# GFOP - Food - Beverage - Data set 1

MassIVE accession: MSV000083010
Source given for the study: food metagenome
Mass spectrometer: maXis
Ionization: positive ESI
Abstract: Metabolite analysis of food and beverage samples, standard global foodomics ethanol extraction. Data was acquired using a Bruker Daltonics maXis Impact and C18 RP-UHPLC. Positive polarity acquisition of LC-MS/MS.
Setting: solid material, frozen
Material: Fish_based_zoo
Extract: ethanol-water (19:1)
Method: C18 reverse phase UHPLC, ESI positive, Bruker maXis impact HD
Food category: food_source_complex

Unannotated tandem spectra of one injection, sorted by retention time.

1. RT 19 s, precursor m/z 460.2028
72.0815 22
102.0561 4
114.0648 16
114.8942 6
116.0690 14
116.8917 4
118.0854 100
119.0930 6
120.0651 18
123.0543 5
127.0363 4
145.0499 4

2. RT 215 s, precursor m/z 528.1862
255.0647 100
256.0690 21
274.1276 5
307.0564 3
528.1841 14

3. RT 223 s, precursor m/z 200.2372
131.0722 3
145.0886 16
146.0964 8
159.0679 6
173.0836 7
174.0910 100
175.0948 6

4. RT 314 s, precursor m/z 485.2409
211.0607 6
224.0666 2
239.0918 100
240.0950 16
254.1151 65
255.1200 11

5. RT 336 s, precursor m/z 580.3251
86.1017 4
104.1077 41
124.9995 7
181.0274 3
184.0733 100
185.0752 8
258.1091 4
534.2841 9
562.3138 8
580.3247 58

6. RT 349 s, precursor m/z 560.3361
104.1068 20
125.0009 2
146.9835 2
184.0731 100
185.0764 6
258.1092 2
303.2279 2
375.2506 3
497.2258 4
499.2417 8
500.2486 3
501.2494 2
540.3113 13
541.3137 3
542.3208 4
558.3105 5
560.3311 10

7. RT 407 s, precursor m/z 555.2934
98.9850 4
104.1071 25
125.0002 4
140.0688 3
154.9815 3
155.0105 25
184.0731 100
185.0782 4
239.2370 3
258.1118 4
313.2708 10
314.2755 5
317.0529 3
373.2787 4
385.2769 6
538.3242 8

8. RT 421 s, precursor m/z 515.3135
86.0967 4
104.1068 30
146.9816 16
184.0734 5
313.2741 20
314.2784 3
415.2229 2
459.2483 100
460.2524 14
478.3289 5
515.3152 4

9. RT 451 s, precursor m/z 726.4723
184.0735 100
185.0792 6
373.2830 62
374.2849 21
375.2924 5
487.2737 4
546.3511 5
726.4762 12

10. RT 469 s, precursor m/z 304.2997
80.0494 13
304.2997 100

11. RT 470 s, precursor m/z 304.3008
80.0504 12
304.2994 100

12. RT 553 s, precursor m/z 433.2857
188.1069 28
202.1186 7
203.1178 22
214.1209 7
216.1362 100
217.1425 18
231.1485 46
232.1488 8
256.1703 7
317.1638 5
333.1623 8
348.1868 5
349.1923 11
361.1939 6
362.2088 5
373.2266 6
375.2057 60
376.2090 20
377.2242 38
378.2258 9
387.2184 5
389.2214 6
390.3457 10
403.2383 8
416.2585 17
417.2564 18
418.2607 19
433.2848 87
